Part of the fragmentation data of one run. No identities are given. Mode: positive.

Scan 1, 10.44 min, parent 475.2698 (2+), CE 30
m/z 88.023 <11> 89.060 <64> 110.036 <100> 110.538 <8> 133.086 <35> 149.023 <8> 177.112 <8> 193.050 <23> 237.076 <14> 273.133 <9> 281.102 <24> 295.146 <9> 317.160 <14> 325.128 <21> 339.173 <12> 369.154 <14> 458.245 <16> 466.757 <9>

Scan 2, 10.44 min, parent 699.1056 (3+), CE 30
m/z 155.099 <18> 177.112 <100> 199.125 <30> 207.639 <18> 221.139 <58> 229.652 <32> 243.152 <26> 251.665 <36> 265.165 <19> 273.678 <27> 295.691 <13> 687.754 <14> 693.431 <78> 693.765 <80> 694.099 <40> 699.107 <95> 885.552 <17> 930.079 <14>

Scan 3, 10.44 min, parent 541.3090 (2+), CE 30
m/z 80.055 <6> 87.044 <16> 89.060 <75> 102.067 <5> 110.036 <15> 133.086 <46> 149.023 <26> 177.112 <17> 193.049 <100> 194.053 <8> 221.139 <8> 237.076 <88> 238.079 <8> 281.102 <5> 532.796 <7> 811.487 <4> 828.516 <9> 872.544 <5>

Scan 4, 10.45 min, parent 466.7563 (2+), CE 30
m/z 67.948 <10> 87.044 <11> 88.023 <16> 89.060 <71> 110.036 <100> 110.538 <11> 133.086 <36> 149.023 <12> 177.112 <13> 193.049 <24> 237.076 <14> 273.133 <11> 281.102 <25> 295.147 <13> 317.160 <16> 325.128 <20> 339.172 <9> 369.155 <17>

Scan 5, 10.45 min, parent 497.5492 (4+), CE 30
m/z 149.024 <22> 176.076 <19> 177.112 <48> 193.050 <54> 199.125 <14> 221.139 <17> 237.076 <41> 281.102 <52> 325.128 <35> 369.155 <25> 383.198 <25> 391.712 <31> 392.214 <14> 405.212 <55> 405.714 <26> 413.725 <100> 414.227 <42> 488.769 <16>

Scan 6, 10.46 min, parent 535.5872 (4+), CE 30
m/z 155.099 <24> 168.107 <8> 175.096 <10> 177.112 <100> 199.125 <44> 207.639 <14> 221.139 <66> 221.640 <13> 229.652 <17> 243.151 <28> 251.665 <19> 256.165 <10> 265.164 <19> 273.678 <15> 283.175 <11> 285.515 <9> 295.691 <9> 327.201 <8>

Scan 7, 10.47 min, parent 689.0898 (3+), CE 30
m/z 155.099 <15> 175.097 <13> 177.112 <100> 199.125 <30> 221.139 <51> 229.652 <24> 235.118 <13> 236.642 <16> 243.152 <23> 251.664 <22> 265.165 <15> 273.678 <18> 683.414 <37> 683.749 <58> 684.083 <30> 689.091 <72> 892.538 <17> 937.064 <15>

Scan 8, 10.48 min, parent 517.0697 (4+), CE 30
m/z 146.094 <16> 147.065 <10> 149.024 <11> 155.099 <20> 168.107 <12> 175.097 <15> 177.112 <100> 193.049 <40> 199.125 <36> 207.639 <9> 221.139 <60> 229.652 <15> 237.076 <47> 243.152 <22> 251.664 <13> 265.165 <17> 283.174 <9> 463.270 <10>

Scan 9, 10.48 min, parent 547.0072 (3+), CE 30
m/z 117.055 <8> 117.091 <8> 124.081 <11> 131.070 <8> 133.086 <100> 146.094 <7> 155.099 <9> 177.112 <53> 193.050 <12> 199.125 <16> 205.107 <8> 221.139 <27> 229.652 <12> 237.076 <10> 243.152 <13> 251.665 <9> 265.165 <8> 273.678 <7>

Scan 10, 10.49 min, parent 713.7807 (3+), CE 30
m/z 155.099 <21> 177.112 <100> 199.125 <31> 207.639 <18> 221.139 <61> 229.652 <33> 243.152 <27> 251.664 <32> 265.164 <15> 273.678 <24> 295.691 <15> 708.106 <61> 708.440 <79> 708.775 <41> 709.106 <14> 713.782 <75> 951.595 <14> 952.088 <14>

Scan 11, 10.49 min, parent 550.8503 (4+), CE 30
m/z 155.099 <23> 177.112 <100> 199.125 <37> 207.639 <12> 221.139 <63> 221.641 <11> 229.652 <22> 243.152 <28> 251.665 <19> 265.165 <18> 270.840 <13> 273.678 <16> 283.175 <11> 285.516 <12> 300.191 <10> 542.337 <11> 542.588 <13> 546.844 <11>

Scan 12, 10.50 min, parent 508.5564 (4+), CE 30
m/z 146.094 <19> 147.065 <9> 149.023 <15> 155.099 <17> 168.107 <15> 175.096 <15> 177.112 <100> 190.120 <8> 191.091 <8> 193.050 <44> 199.125 <31> 219.123 <8> 221.138 <53> 237.076 <63> 243.152 <23> 265.164 <11> 281.102 <11> 283.175 <10>

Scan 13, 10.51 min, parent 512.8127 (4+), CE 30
m/z 146.094 <15> 147.065 <12> 155.100 <27> 168.107 <9> 175.096 <23> 177.112 <100> 191.091 <13> 199.125 <30> 221.139 <49> 221.639 <11> 228.128 <9> 235.118 <9> 243.152 <20> 251.664 <11> 265.165 <13> 273.678 <8> 283.175 <10> 327.202 <10>

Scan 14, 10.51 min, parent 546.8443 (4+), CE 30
m/z 155.099 <23> 175.097 <11> 177.112 <100> 193.050 <40> 199.125 <42> 207.639 <15> 221.139 <67> 221.640 <15> 229.652 <25> 237.076 <34> 243.152 <30> 243.652 <11> 251.665 <20> 265.165 <21> 270.840 <10> 273.678 <16> 283.175 <11> 679.416 <10>

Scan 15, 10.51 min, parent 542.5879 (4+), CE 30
m/z 155.099 <20> 168.107 <9> 175.097 <9> 177.112 <100> 193.050 <15> 199.125 <39> 207.639 <10> 221.139 <60> 221.640 <10> 229.652 <17> 237.076 <32> 238.079 <13> 243.152 <28> 251.665 <14> 265.165 <17> 273.678 <8> 281.102 <12> 283.175 <9>

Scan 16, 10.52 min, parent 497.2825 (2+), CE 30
m/z 73.029 <8> 87.044 <13> 88.023 <12> 89.060 <70> 103.039 <8> 110.036 <100> 110.538 <10> 133.086 <37> 149.023 <8> 177.112 <10> 193.050 <20> 237.076 <13> 281.102 <24> 325.128 <17> 361.186 <8> 369.155 <12> 480.257 <13> 488.770 <8>

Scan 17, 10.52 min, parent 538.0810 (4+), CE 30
m/z 155.099 <28> 164.104 <9> 168.107 <12> 175.096 <9> 177.112 <100> 177.614 <7> 178.115 <6> 190.120 <8> 199.125 <48> 199.627 <9> 221.139 <61> 221.640 <10> 229.652 <8> 243.152 <27> 265.165 <20> 283.175 <11> 309.191 <7> 327.201 <8>

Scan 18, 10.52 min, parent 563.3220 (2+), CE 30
m/z 87.044 <14> 89.060 <71> 102.068 <5> 110.036 <17> 133.086 <44> 149.023 <24> 177.112 <15> 193.050 <96> 194.053 <8> 221.138 <7> 237.076 <100> 238.079 <9> 281.102 <7> 325.128 <5> 554.809 <10> 555.311 <5> 872.544 <9> 916.570 <5>

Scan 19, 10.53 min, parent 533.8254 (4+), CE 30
m/z 155.099 <30> 164.104 <10> 168.107 <17> 175.097 <9> 177.112 <100> 178.115 <7> 190.120 <8> 193.050 <6> 199.125 <41> 199.627 <8> 221.139 <46> 221.640 <8> 237.076 <9> 243.152 <14> 265.165 <11> 283.175 <11> 327.201 <9> 371.228 <6>

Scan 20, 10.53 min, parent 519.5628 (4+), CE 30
m/z 146.094 <20> 149.024 <18> 155.099 <21> 176.076 <15> 177.112 <100> 193.050 <51> 199.125 <26> 221.139 <57> 237.076 <38> 243.152 <20> 281.102 <48> 325.129 <33> 369.155 <20> 413.725 <24> 427.226 <41> 427.728 <19> 435.739 <89> 436.241 <41>

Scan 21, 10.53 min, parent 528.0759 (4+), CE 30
m/z 146.094 <12> 155.099 <22> 168.107 <13> 175.096 <17> 177.112 <100> 191.092 <10> 193.050 <10> 199.125 <33> 207.638 <11> 221.139 <60> 229.652 <17> 236.642 <11> 237.076 <26> 243.152 <25> 251.665 <17> 265.165 <16> 273.678 <10> 283.175 <12>

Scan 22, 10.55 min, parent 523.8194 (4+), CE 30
m/z 146.094 <19> 149.024 <17> 155.099 <24> 168.107 <15> 175.097 <18> 177.112 <100> 191.091 <11> 193.050 <33> 199.125 <40> 221.139 <44> 229.653 <13> 235.118 <11> 237.076 <61> 243.152 <25> 265.164 <13> 281.102 <36> 283.176 <11> 325.129 <22>

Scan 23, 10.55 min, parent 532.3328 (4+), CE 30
m/z 147.065 <11> 149.024 <18> 155.099 <21> 175.097 <20> 177.112 <100> 193.050 <42> 199.125 <34> 221.139 <54> 229.651 <12> 236.642 <11> 237.076 <67> 243.152 <19> 251.665 <14> 258.655 <12> 265.165 <14> 281.102 <34> 325.129 <20> 479.766 <12>

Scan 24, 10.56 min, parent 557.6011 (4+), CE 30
m/z 155.099 <23> 168.107 <9> 175.097 <9> 177.112 <100> 199.125 <38> 207.639 <15> 221.139 <60> 221.640 <11> 229.652 <22> 243.152 <29> 251.665 <25> 265.165 <20> 270.840 <9> 273.678 <14> 283.175 <11> 285.516 <11> 295.691 <9> 300.192 <9>

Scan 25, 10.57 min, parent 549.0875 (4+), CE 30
m/z 155.099 <28> 164.105 <9> 168.107 <13> 175.097 <9> 177.112 <100> 190.120 <7> 193.050 <13> 199.125 <45> 199.627 <8> 221.139 <64> 221.640 <11> 229.652 <9> 237.076 <15> 243.152 <26> 243.654 <7> 265.165 <18> 283.175 <10> 327.201 <8>

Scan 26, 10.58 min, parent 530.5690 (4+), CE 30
m/z 146.094 <23> 147.065 <9> 155.099 <18> 164.105 <8> 168.107 <15> 175.096 <14> 177.112 <100> 190.120 <10> 193.050 <19> 199.125 <40> 219.123 <8> 221.139 <55> 221.641 <9> 229.652 <8> 237.076 <36> 243.152 <21> 265.165 <14> 283.175 <11>

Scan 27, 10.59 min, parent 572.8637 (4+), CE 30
m/z 177.112 <100> 199.125 <37> 207.639 <10> 221.139 <55> 229.652 <22> 243.151 <25> 251.665 <20> 265.165 <20> 273.678 <16> 285.515 <15> 295.691 <13> 300.191 <12> 564.352 <17> 564.603 <18> 564.851 <15> 568.609 <15> 568.858 <19> 569.109 <12>

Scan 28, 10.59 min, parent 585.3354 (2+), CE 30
m/z 87.044 <13> 89.060 <57> 110.036 <15> 133.086 <36> 149.023 <24> 177.112 <12> 193.050 <100> 194.053 <7> 221.138 <6> 237.076 <76> 238.079 <7> 281.102 <6> 325.128 <5> 576.823 <9> 577.321 <3> 585.335 <6> 916.571 <7> 960.596 <4>

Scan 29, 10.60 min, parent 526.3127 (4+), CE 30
m/z 146.094 <25> 149.023 <33> 155.099 <23> 168.107 <16> 175.097 <19> 177.112 <100> 193.050 <62> 199.126 <36> 221.139 <46> 237.076 <55> 243.151 <17> 251.055 <55> 281.102 <50> 295.082 <52> 325.129 <19> 442.727 <25> 464.741 <17> 517.773 <17>

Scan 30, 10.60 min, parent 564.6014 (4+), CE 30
m/z 155.099 <27> 168.107 <12> 175.096 <9> 177.112 <100> 193.049 <10> 199.125 <45> 207.639 <13> 221.139 <68> 221.640 <11> 229.652 <13> 237.076 <20> 243.151 <33> 251.664 <15> 265.165 <21> 273.678 <9> 281.102 <14> 283.175 <11> 300.191 <9>

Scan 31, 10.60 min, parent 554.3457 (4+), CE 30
m/z 155.099 <24> 175.097 <15> 177.112 <100> 193.050 <21> 199.125 <34> 207.639 <11> 221.139 <55> 229.652 <14> 237.076 <47> 243.152 <21> 251.665 <16> 265.165 <15> 281.102 <38> 283.175 <10> 545.835 <9> 546.083 <12> 550.090 <10> 550.341 <11>

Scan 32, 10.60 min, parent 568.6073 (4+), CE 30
m/z 168.107 <10> 177.112 <100> 193.050 <44> 199.125 <37> 207.639 <13> 221.139 <63> 221.640 <10> 229.652 <21> 237.076 <76> 238.080 <10> 243.152 <30> 251.665 <21> 265.165 <17> 270.840 <12> 273.678 <12> 283.176 <12> 285.516 <10> 300.191 <10>

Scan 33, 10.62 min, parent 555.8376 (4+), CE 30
m/z 155.099 <29> 164.104 <9> 168.107 <15> 175.097 <11> 177.112 <100> 177.614 <7> 178.116 <7> 190.120 <7> 199.125 <41> 199.627 <9> 221.139 <49> 221.640 <6> 237.076 <6> 243.152 <15> 265.165 <9> 283.175 <11> 327.201 <8> 371.228 <7>

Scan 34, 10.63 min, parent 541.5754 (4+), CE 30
m/z 149.023 <27> 155.099 <25> 177.112 <100> 193.050 <60> 199.125 <37> 221.139 <53> 237.076 <40> 243.151 <20> 281.102 <67> 325.129 <41> 369.155 <26> 427.225 <27> 435.739 <71> 436.241 <37> 449.238 <27> 457.752 <70> 458.254 <33> 532.795 <25>

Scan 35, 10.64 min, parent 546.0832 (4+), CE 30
m/z 155.099 <20> 168.106 <9> 175.096 <14> 177.112 <100> 191.091 <11> 193.050 <23> 199.125 <35> 221.139 <58> 229.652 <15> 235.118 <9> 237.076 <24> 243.152 <17> 251.665 <16> 265.165 <16> 273.678 <12> 281.102 <21> 285.517 <11> 325.129 <35>

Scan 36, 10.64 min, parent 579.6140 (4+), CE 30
m/z 168.107 <11> 175.097 <11> 177.112 <100> 199.125 <45> 207.639 <15> 221.139 <72> 221.641 <12> 229.652 <26> 243.152 <29> 251.665 <25> 265.165 <20> 270.840 <14> 273.678 <16> 283.175 <12> 285.516 <15> 300.192 <10> 309.191 <10> 353.218 <10>

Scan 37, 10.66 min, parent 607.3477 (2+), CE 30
m/z 87.044 <12> 89.060 <50> 110.036 <16> 133.086 <36> 149.023 <23> 177.112 <12> 180.102 <8> 193.050 <100> 194.053 <6> 221.138 <5> 237.076 <75> 238.079 <6> 281.102 <6> 325.128 <6> 369.155 <5> 598.835 <9> 607.350 <8> 960.594 <7>

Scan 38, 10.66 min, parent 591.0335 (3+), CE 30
m/z 124.081 <13> 131.070 <8> 133.086 <100> 149.023 <11> 155.099 <9> 177.112 <56> 193.050 <33> 199.125 <19> 221.139 <32> 229.652 <12> 237.076 <33> 243.152 <13> 251.665 <12> 265.165 <10> 273.678 <9> 343.166 <10> 576.028 <8> 591.035 <9>

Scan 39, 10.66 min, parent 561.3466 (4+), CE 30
m/z 155.099 <14> 168.107 <11> 175.096 <18> 177.112 <100> 193.050 <30> 199.125 <37> 221.139 <55> 229.652 <17> 235.117 <11> 237.076 <65> 243.151 <23> 251.664 <15> 258.654 <12> 265.164 <15> 273.678 <10> 283.175 <10> 561.342 <11> 872.544 <10>

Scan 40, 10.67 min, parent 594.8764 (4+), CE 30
m/z 177.112 <100> 199.125 <35> 207.639 <18> 221.139 <60> 229.652 <23> 243.152 <24> 251.665 <22> 265.165 <15> 273.678 <18> 295.691 <14> 300.191 <11> 305.866 <12> 586.364 <12> 586.615 <23> 586.867 <14> 590.622 <19> 590.871 <38> 591.122 <18>

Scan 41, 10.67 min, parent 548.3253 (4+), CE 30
m/z 155.099 <22> 168.107 <22> 175.096 <16> 177.112 <100> 190.120 <12> 193.050 <35> 199.125 <38> 199.627 <9> 221.139 <47> 237.076 <39> 243.152 <19> 251.055 <28> 265.164 <12> 281.102 <24> 283.175 <12> 295.081 <32> 325.128 <14> 464.740 <11>

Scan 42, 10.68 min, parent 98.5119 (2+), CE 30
m/z 53.039 <11> 55.055 <19> 56.943 <11> 57.034 <8> 57.936 <16> 60.078 <8> 67.869 <66> 72.938 <20> 79.055 <30> 81.070 <100> 87.004 <17> 94.202 <9> 97.010 <13> 98.512 <12> 113.964 <22> 185.131 <9>

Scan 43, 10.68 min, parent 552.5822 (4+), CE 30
m/z 153.084 <8> 155.099 <19> 168.107 <12> 175.096 <17> 177.112 <100> 190.120 <13> 191.092 <11> 193.050 <30> 199.125 <43> 221.139 <64> 228.128 <9> 235.117 <10> 237.076 <77> 243.152 <21> 251.664 <9> 265.164 <19> 283.175 <11> 327.202 <8>

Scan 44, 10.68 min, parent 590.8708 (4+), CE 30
m/z 175.097 <9> 177.112 <83> 193.050 <38> 199.125 <30> 207.638 <9> 221.139 <48> 221.640 <9> 229.652 <15> 237.076 <100> 238.079 <14> 243.151 <23> 251.665 <17> 265.165 <16> 273.678 <9> 283.175 <10> 285.516 <8> 295.691 <8> 585.361 <9>

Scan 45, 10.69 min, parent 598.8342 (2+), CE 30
m/z 87.044 <13> 88.023 <4> 89.060 <52> 102.067 <3> 110.036 <19> 131.070 <3> 133.086 <36> 149.023 <14> 177.112 <13> 193.050 <41> 199.125 <3> 221.139 <7> 237.076 <100> 238.079 <9> 281.102 <8> 325.128 <4> 369.155 <3> 960.596 <5>

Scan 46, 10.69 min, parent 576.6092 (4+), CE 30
m/z 175.096 <18> 177.112 <100> 193.050 <19> 199.125 <33> 221.138 <57> 229.652 <20> 236.641 <11> 237.076 <30> 243.151 <20> 251.665 <21> 265.164 <15> 273.678 <15> 281.102 <14> 325.129 <12> 568.098 <12> 572.104 <17> 572.353 <20> 572.603 <12>

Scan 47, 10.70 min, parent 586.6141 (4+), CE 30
m/z 168.107 <10> 175.097 <12> 177.112 <100> 199.125 <51> 207.639 <10> 221.139 <71> 221.640 <10> 229.652 <22> 237.076 <13> 243.152 <30> 251.665 <15> 265.165 <17> 270.840 <12> 273.678 <11> 283.175 <11> 285.516 <10> 300.191 <10> 353.217 <10>

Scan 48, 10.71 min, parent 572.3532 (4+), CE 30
m/z 168.107 <11> 175.097 <14> 177.112 <100> 178.115 <11> 191.091 <9> 199.125 <31> 199.628 <10> 207.639 <10> 221.139 <55> 221.640 <13> 229.652 <18> 236.642 <12> 243.152 <25> 251.665 <21> 265.165 <18> 273.678 <11> 283.176 <11> 285.515 <11>

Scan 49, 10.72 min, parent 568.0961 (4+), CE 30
m/z 168.108 <8> 175.097 <15> 177.112 <100> 178.116 <8> 193.049 <21> 199.125 <31> 221.139 <46> 221.641 <10> 229.653 <12> 235.118 <8> 237.076 <20> 243.152 <18> 251.665 <10> 265.165 <20> 281.103 <13> 283.175 <11> 309.191 <9> 325.129 <36>

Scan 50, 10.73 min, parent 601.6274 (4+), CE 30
m/z 175.097 <10> 177.112 <100> 199.125 <35> 207.639 <12> 221.139 <61> 221.640 <10> 229.652 <23> 243.152 <27> 251.665 <27> 265.165 <19> 270.840 <12> 273.678 <16> 283.175 <10> 285.516 <11> 295.692 <11> 300.191 <9> 327.201 <8> 353.218 <10>

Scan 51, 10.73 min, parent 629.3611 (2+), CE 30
m/z 87.044 <12> 89.060 <55> 110.036 <19> 133.086 <38> 149.023 <22> 177.112 <13> 193.050 <100> 194.053 <7> 221.139 <6> 237.076 <90> 238.079 <7> 281.102 <8> 325.128 <5> 369.155 <4> 620.850 <11> 621.351 <5> 629.366 <14> 1004.623 <7>

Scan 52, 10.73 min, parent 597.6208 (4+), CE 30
m/z 168.107 <10> 175.097 <11> 177.112 <100> 193.050 <10> 199.125 <43> 199.627 <8> 207.639 <11> 221.139 <66> 221.640 <9> 229.652 <20> 237.076 <13> 243.152 <32> 251.665 <19> 265.165 <25> 270.840 <12> 273.678 <11> 283.175 <11> 285.516 <11>

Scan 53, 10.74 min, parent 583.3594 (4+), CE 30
m/z 168.107 <10> 175.097 <13> 177.112 <100> 193.049 <26> 199.125 <32> 221.139 <55> 221.640 <11> 229.652 <14> 235.118 <9> 237.076 <77> 243.152 <19> 251.665 <19> 258.655 <12> 265.165 <16> 273.679 <11> 281.102 <10> 283.175 <10> 930.548 <10>

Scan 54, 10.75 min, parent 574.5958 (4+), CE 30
m/z 168.107 <16> 175.097 <18> 177.112 <100> 190.120 <14> 191.091 <10> 193.050 <21> 199.125 <48> 221.139 <62> 221.640 <12> 228.129 <9> 229.652 <9> 235.117 <9> 237.076 <56> 243.151 <26> 251.665 <10> 265.165 <21> 283.176 <11> 353.219 <8>

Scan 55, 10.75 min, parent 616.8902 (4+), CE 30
m/z 175.097 <10> 177.112 <100> 199.125 <31> 207.639 <15> 221.139 <66> 229.652 <25> 243.152 <25> 251.665 <25> 265.165 <16> 273.678 <22> 283.176 <10> 285.516 <11> 295.691 <17> 300.192 <15> 608.627 <18> 612.634 <24> 612.885 <35> 613.136 <15>

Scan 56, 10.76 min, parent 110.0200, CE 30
m/z 50.798 <17> 51.921 <16> 67.814 <50> 67.818 <100> 67.970 <20> 91.297 <19> 96.308 <18> 97.422 <71> 99.602 <17> 104.527 <19>

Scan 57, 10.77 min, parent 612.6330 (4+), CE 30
m/z 175.096 <7> 177.112 <70> 193.050 <30> 199.125 <25> 207.639 <9> 221.139 <36> 229.652 <14> 237.076 <100> 238.079 <13> 243.152 <18> 251.665 <14> 265.165 <11> 270.840 <8> 273.678 <10> 281.102 <11> 283.175 <8> 285.516 <8> 295.691 <7>

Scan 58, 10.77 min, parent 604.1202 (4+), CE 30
m/z 168.107 <12> 175.096 <10> 177.112 <100> 177.614 <6> 190.120 <9> 199.125 <48> 199.627 <9> 221.139 <59> 221.640 <10> 229.652 <10> 243.152 <29> 243.653 <7> 251.665 <7> 265.164 <19> 270.840 <7> 283.175 <10> 285.516 <6> 327.201 <7>

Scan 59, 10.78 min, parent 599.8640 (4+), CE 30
m/z 168.107 <13> 175.096 <10> 177.112 <100> 177.614 <6> 178.115 <6> 190.120 <8> 193.050 <7> 199.125 <46> 199.627 <10> 221.139 <49> 221.640 <10> 237.076 <7> 243.152 <19> 265.164 <12> 283.175 <11> 325.129 <6> 327.202 <7> 371.227 <7>

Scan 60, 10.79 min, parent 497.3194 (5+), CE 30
m/z 177.112 <100> 199.125 <42> 207.639 <11> 221.139 <54> 229.652 <18> 243.152 <24> 251.665 <15> 256.163 <9> 265.165 <16> 270.840 <13> 273.678 <12> 283.175 <11> 285.516 <8> 295.691 <13> 309.191 <8> 317.704 <10> 329.541 <8> 490.509 <9>

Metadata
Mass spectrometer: Thermo Scientific Q Exactive Plus
